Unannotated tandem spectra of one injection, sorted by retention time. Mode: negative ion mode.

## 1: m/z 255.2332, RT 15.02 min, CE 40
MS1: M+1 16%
Dominant (above 20% of base peak): 255.2337 | Minor (below 5%): 63.8081

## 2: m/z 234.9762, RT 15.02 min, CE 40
Dominant (above 20% of base peak): 59.0140 | Minor (below 5%): 207.9527 234.9765 148.9391 103.0022 190.9882 191.9851 89.9259

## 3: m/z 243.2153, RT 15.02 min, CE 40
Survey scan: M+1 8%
Dominant (above 20% of base peak): 243.2158 142.9254 | Intermediate (5-20%): 141.9291 227.1843 | Minor (below 5%): 140.9305 89.0429 149.1123 183.1038

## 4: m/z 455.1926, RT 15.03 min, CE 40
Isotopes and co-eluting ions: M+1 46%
Dominant (above 20% of base peak): 455.1925 99.9261 126.9303 115.9208 | Intermediate (5-20%): 59.0142 302.2818 158.9203 116.9287 142.9255 131.0146 143.9324 | Minor (below 5%): 198.9510

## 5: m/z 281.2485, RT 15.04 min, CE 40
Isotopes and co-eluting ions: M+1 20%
Dominant (above 20% of base peak): 281.2491 | Minor (below 5%): 70.3116

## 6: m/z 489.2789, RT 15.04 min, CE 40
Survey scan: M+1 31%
Dominant (above 20% of base peak): 283.1112 | Intermediate (5-20%): 267.0815 | Minor (below 5%): 300.0763 133.0096 302.3066 131.0142 302.2715 283.2045 422.1510 434.0950 132.0124 228.0314 392.9596 99.1109

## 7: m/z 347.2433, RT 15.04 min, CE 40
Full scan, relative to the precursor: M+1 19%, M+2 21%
Dominant (above 20% of base peak): 302.2867 59.0140 281.2498 109.0293

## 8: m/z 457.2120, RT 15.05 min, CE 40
Dominant (above 20% of base peak): 281.2494 457.2120 59.0140 | Intermediate (5-20%): 175.0228 302.2743 281.2831 302.3150 398.1983 | Minor (below 5%): 114.8834

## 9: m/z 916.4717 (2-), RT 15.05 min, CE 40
Dominant (above 20% of base peak): 916.4832 290.0868 283.2646 | Intermediate (5-20%): 152.9960 1542.8381 829.4855 1543.8505 281.2500 1637.8195 842.5823 | Minor (below 5%): 194.9982 255.2357 140.9099 134.8788

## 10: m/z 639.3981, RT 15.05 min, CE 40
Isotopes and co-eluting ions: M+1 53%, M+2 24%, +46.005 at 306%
Dominant (above 20% of base peak): 395.1752 363.1499 639.3950 | Intermediate (5-20%): 281.2482 302.3096 | Minor (below 5%): 224.9727 379.1407 101.1323

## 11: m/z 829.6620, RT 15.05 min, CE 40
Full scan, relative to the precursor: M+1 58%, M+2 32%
Dominant (above 20% of base peak): 281.2493 | Minor (below 5%): 547.4064 302.3073 282.2527 281.2763 101.1364 78.9591

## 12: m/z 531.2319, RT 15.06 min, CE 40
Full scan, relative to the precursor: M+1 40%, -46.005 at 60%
Dominant (above 20% of base peak): 302.2805 175.0209 107.0708 108.0422 191.0356

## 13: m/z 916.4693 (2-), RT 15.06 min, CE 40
Dominant (above 20% of base peak): 916.4814 290.0887 283.2652 302.2934 | Intermediate (5-20%): 1542.8291 152.9959 829.4799 1543.8605 956.2014 | Minor (below 5%): 781.3071 1171.5366 1492.9946 562.0971 142.0507

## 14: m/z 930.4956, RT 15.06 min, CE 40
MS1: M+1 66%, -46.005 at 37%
Dominant (above 20% of base peak): 78.9592 283.2653 152.9961 302.2733 302.3124 843.4634 | Intermediate (5-20%): 366.3198 891.7172 436.7871 841.7983

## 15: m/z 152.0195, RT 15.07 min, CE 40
Dominant (above 20% of base peak): 132.0132 133.0097 | Intermediate (5-20%): 152.0199 | Minor (below 5%): 78.9590 129.8939 119.8429 115.9996 105.9301

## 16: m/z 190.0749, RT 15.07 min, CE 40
Dominant (above 20% of base peak): 58.9948 158.0486 94.2409 145.2349 64.5728 118.1257 105.8338

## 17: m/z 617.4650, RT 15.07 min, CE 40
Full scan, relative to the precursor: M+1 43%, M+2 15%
Dominant (above 20% of base peak): 281.2493 | Minor (below 5%): 281.2864

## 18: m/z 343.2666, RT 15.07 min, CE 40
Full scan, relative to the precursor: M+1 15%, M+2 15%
Dominant (above 20% of base peak): 302.2755 99.9260 177.9032 176.8952 302.3185 173.9449 202.9660

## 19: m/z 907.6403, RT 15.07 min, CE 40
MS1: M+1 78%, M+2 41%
Dominant (above 20% of base peak): 381.1598 625.3833 363.1486 | Intermediate (5-20%): 365.1266 281.2488 302.2760 210.9559 | Minor (below 5%): 591.3374 715.5117 517.7476 893.6981

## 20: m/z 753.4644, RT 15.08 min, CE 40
Dominant (above 20% of base peak): 471.2097 226.9870 381.1589 208.9770 363.1498 210.9562 78.9592 | Intermediate (5-20%): 302.2790 281.2493 673.4485 518.7859 115.9216

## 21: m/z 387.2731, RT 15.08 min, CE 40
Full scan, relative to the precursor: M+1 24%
Dominant (above 20% of base peak): 105.0175 281.2490 | Intermediate (5-20%): 116.9292 104.0213 282.2532 | Minor (below 5%): 343.1405 263.8011 264.7668 305.0877 251.1440

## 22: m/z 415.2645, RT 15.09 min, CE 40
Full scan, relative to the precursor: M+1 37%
Dominant (above 20% of base peak): 133.0097 281.2493 | Intermediate (5-20%): 132.0133 282.2518 170.9600 168.9639 | Minor (below 5%): 59.0138 302.2820 169.9648

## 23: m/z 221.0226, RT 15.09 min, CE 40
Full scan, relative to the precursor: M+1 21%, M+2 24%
Dominant (above 20% of base peak): 221.0237 | Intermediate (5-20%): 89.0025 | Minor (below 5%): 87.0068 203.0146 88.0062 149.1326 146.1026 53.9626 80.9717 73.0779 142.9244

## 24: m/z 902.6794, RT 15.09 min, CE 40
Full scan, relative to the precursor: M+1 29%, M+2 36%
Dominant (above 20% of base peak): 281.2498 902.6829 | Intermediate (5-20%): 282.2528 78.9592 456.7231 317.7350 | Minor (below 5%): 297.1058 86.0082

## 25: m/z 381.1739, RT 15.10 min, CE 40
Dominant (above 20% of base peak): 381.1688 116.9289 59.0140 99.9261 115.9210 363.1486 | Intermediate (5-20%): 77.0217 365.1304 321.1936 | Minor (below 5%): 210.9548 76.9701 303.1825 281.2496 225.0224

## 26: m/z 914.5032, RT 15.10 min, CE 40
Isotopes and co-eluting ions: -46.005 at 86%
Dominant (above 20% of base peak): 78.9595 283.2638 152.9965 827.4680 302.2801 914.4899 191.2209 | Intermediate (5-20%): 763.9796 666.8770 268.2187 193.9886 70.8862

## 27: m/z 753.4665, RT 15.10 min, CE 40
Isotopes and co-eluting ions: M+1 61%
Dominant (above 20% of base peak): 471.2101 381.1617 226.9870 208.9763 78.9593 | Intermediate (5-20%): 302.3162 302.2782 363.1488 281.2515 115.9209 210.9545 279.0229 676.6491 194.8797

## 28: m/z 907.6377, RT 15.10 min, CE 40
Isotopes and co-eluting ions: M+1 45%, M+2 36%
Dominant (above 20% of base peak): 381.1606 625.3827 363.1494 | Intermediate (5-20%): 281.2493 365.1288 210.9572 | Minor (below 5%): 302.2703 302.3094 381.2180 609.3589 263.2127 690.3684 115.9205 389.9334

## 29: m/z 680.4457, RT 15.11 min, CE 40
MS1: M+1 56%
Dominant (above 20% of base peak): 680.4474 281.2495 302.2937 | Intermediate (5-20%): 282.2522 78.9593 283.2637 59.0140 284.7337 152.9967 140.0230 314.7144

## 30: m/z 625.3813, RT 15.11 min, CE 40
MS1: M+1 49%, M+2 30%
Dominant (above 20% of base peak): 381.1600 363.1494 625.3825 | Intermediate (5-20%): 365.1279 210.9570 | Minor (below 5%): 609.3513 347.1196 212.9368 208.9772 302.3112 455.1770 228.9302 154.9478

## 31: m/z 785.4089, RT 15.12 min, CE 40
Dominant (above 20% of base peak): 109.0660 785.4048 78.9593 283.2660 241.0124 | Intermediate (5-20%): 252.8862 631.9001 96.9700 203.2196 121.9305 129.9159 63.0868 129.9047

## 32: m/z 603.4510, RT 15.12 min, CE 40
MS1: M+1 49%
Dominant (above 20% of base peak): 281.2496 | Minor (below 5%): 78.9591 81.9615 156.9071 105.0345

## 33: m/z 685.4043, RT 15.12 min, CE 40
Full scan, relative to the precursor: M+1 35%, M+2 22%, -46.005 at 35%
Dominant (above 20% of base peak): 381.1600 625.3818 363.1507 | Intermediate (5-20%): 365.1274 423.1154 331.2616 441.1252 302.3044 210.9548 302.2711 270.9217 | Minor (below 5%): 78.9592 479.0628 241.2709

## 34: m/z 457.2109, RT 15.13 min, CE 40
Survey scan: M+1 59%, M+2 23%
Dominant (above 20% of base peak): 281.2494 457.2103 59.0140 | Intermediate (5-20%): 302.2974 451.7141 437.7304 129.9098 51.0716

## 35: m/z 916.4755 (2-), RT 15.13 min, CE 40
Dominant (above 20% of base peak): 916.4811 290.0890 | Intermediate (5-20%): 283.2641 829.4908 1542.8721 152.9961 1543.8502 302.2720 302.3086 | Minor (below 5%): 126.0563 142.0517 154.0508 842.5587 281.2491

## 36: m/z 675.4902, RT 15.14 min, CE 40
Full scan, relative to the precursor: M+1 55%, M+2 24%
Dominant (above 20% of base peak): 281.2495 302.3019 | Intermediate (5-20%): 302.2657 152.9964 138.8367 85.9590 78.9595

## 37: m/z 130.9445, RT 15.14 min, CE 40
Dominant (above 20% of base peak): 115.9211 | Intermediate (5-20%): 100.9339 | Minor (below 5%): 105.0422

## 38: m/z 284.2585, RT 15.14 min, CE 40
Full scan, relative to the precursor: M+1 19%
Dominant (above 20% of base peak): 59.8994 199.8513 140.0463 58.0732 106.9852

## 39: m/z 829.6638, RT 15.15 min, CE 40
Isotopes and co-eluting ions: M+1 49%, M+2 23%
Dominant (above 20% of base peak): 281.2495 | Intermediate (5-20%): 78.9593 302.2895 | Minor (below 5%): 444.0267 283.2623 152.9959 156.8923

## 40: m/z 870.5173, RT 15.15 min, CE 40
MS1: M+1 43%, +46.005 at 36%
Dominant (above 20% of base peak): 870.5139 283.2661 78.9594 302.2750 305.2493 302.3148 796.5945 771.8796 476.7761 146.0410 129.9142 556.7540 770.6552 152.9973

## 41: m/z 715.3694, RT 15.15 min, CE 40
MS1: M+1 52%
Dominant (above 20% of base peak): 101.0246 78.9592 283.2668 683.3411 615.4916 461.9961 152.9960 245.1186

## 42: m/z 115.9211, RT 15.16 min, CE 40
Dominant (above 20% of base peak): 115.9210 99.9261 | Minor (below 5%): 100.9263

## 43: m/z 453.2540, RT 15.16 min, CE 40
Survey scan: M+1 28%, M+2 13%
Dominant (above 20% of base peak): 59.0141 | Intermediate (5-20%): 302.2815 393.2300 302.3172 303.1871 209.1195 198.0321 | Minor (below 5%): 75.0990 412.3387 414.4341 87.0745

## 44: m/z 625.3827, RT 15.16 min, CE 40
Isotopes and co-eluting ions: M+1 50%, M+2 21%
Dominant (above 20% of base peak): 381.1600 363.1495 625.3833 | Intermediate (5-20%): 365.1292 | Minor (below 5%): 210.9564 609.3494 220.9775 212.9354 347.1215 78.9593 607.3778 207.9690 230.9092 152.9951

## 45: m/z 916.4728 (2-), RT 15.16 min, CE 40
Dominant (above 20% of base peak): 916.4785 | Intermediate (5-20%): 290.0882 283.2641 829.4815 152.9963 1542.8680 1543.8536 | Minor (below 5%): 126.0562 302.2973 284.2674 1524.8339 842.5558 138.0569 142.0507

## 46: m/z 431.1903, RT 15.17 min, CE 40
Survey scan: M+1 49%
Dominant (above 20% of base peak): 116.9289 160.9359 142.9253 99.9260 115.9212 387.1499 | Intermediate (5-20%): 431.1924 343.1402 177.9031

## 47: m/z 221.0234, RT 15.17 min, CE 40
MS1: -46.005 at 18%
Dominant (above 20% of base peak): 221.0238 | Intermediate (5-20%): 89.0025 | Minor (below 5%): 87.0071 177.0169 215.8744 209.9761

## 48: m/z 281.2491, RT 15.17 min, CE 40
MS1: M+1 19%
Dominant (above 20% of base peak): 281.2493 | Minor (below 5%): 281.1757 281.3428 281.1910

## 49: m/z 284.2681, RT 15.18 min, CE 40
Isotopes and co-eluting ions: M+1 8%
Dominant (above 20% of base peak): 284.2682 | Minor (below 5%): 114.1673 110.5818 277.4490 100.0068 74.9090 82.7508

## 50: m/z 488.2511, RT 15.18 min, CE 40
Dominant (above 20% of base peak): 488.2512 131.0142 130.0178 444.2436 302.3108 357.2269 | Intermediate (5-20%): 356.2297 302.2747 411.4328 80.9641 129.9073 480.1796

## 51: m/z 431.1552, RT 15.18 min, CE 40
Dominant (above 20% of base peak): 116.9290 160.9361 142.9253 387.1479 99.9260 343.1394 | Intermediate (5-20%): 302.2823 267.1095 115.9210 100.0901 303.1965 122.9544 73.0712

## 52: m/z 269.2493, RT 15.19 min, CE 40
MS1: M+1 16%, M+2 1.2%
Dominant (above 20% of base peak): 269.2494 | Minor (below 5%): 67.3115

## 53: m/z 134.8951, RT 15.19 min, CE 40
Dominant (above 20% of base peak): 134.8950 | Intermediate (5-20%): 99.9261 | Minor (below 5%): 73.0753 120.9777

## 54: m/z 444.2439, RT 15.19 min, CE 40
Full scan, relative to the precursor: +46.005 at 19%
Dominant (above 20% of base peak): 444.2441 | Minor (below 5%): 302.2936 116.9286 174.9516 53.0296 278.1847 100.9363

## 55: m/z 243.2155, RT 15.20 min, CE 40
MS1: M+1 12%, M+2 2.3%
Dominant (above 20% of base peak): 243.2154 | Intermediate (5-20%): 227.1840 142.9254 | Minor (below 5%): 141.9288 89.0429 101.0430 221.0302

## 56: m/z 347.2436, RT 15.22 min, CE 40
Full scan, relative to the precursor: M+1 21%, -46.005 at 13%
Dominant (above 20% of base peak): 59.0141 80.9700 | Intermediate (5-20%): 80.0645 81.0929

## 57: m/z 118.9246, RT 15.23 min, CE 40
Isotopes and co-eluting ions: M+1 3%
Dominant (above 20% of base peak): 118.9246 | Minor (below 5%): 101.9242 99.9265

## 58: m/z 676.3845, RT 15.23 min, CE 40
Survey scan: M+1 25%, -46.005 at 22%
Dominant (above 20% of base peak): 283.2651 169.0879 78.9594 302.2907 632.3919 152.9970 | Intermediate (5-20%): 497.0816 676.3801 444.3444 657.8528 162.1230

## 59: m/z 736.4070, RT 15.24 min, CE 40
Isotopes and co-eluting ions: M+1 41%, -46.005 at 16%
Dominant (above 20% of base peak): 283.2647 78.9593 152.9963 617.3447 649.3669 736.4005 | Intermediate (5-20%): 419.2565 302.2852 437.2679 135.0816 149.1367 643.7534 199.1341 547.3681

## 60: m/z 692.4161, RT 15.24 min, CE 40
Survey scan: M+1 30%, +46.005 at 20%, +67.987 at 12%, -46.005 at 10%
Dominant (above 20% of base peak): 283.2640 692.4095 78.9593 135.0824 302.2990 152.9964 605.3480 | Intermediate (5-20%): 221.0609 609.3175 613.0939 508.3495 285.2557 660.3940 146.0567

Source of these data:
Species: Mus musculus
Acquired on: Thermo Q Exactive HF hybrid Orbitrap
Genotype: wild type
Strain: FVB129 (wild-type control for FMR1)
Material: anterior cingulate cortex
This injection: sample source: Anterior Cingulate Cortex; chromatography: Reversed phase; Thermo Hypersil GOLD aQ (100 x 2.1mm,1.9um); treatment: WT
Project: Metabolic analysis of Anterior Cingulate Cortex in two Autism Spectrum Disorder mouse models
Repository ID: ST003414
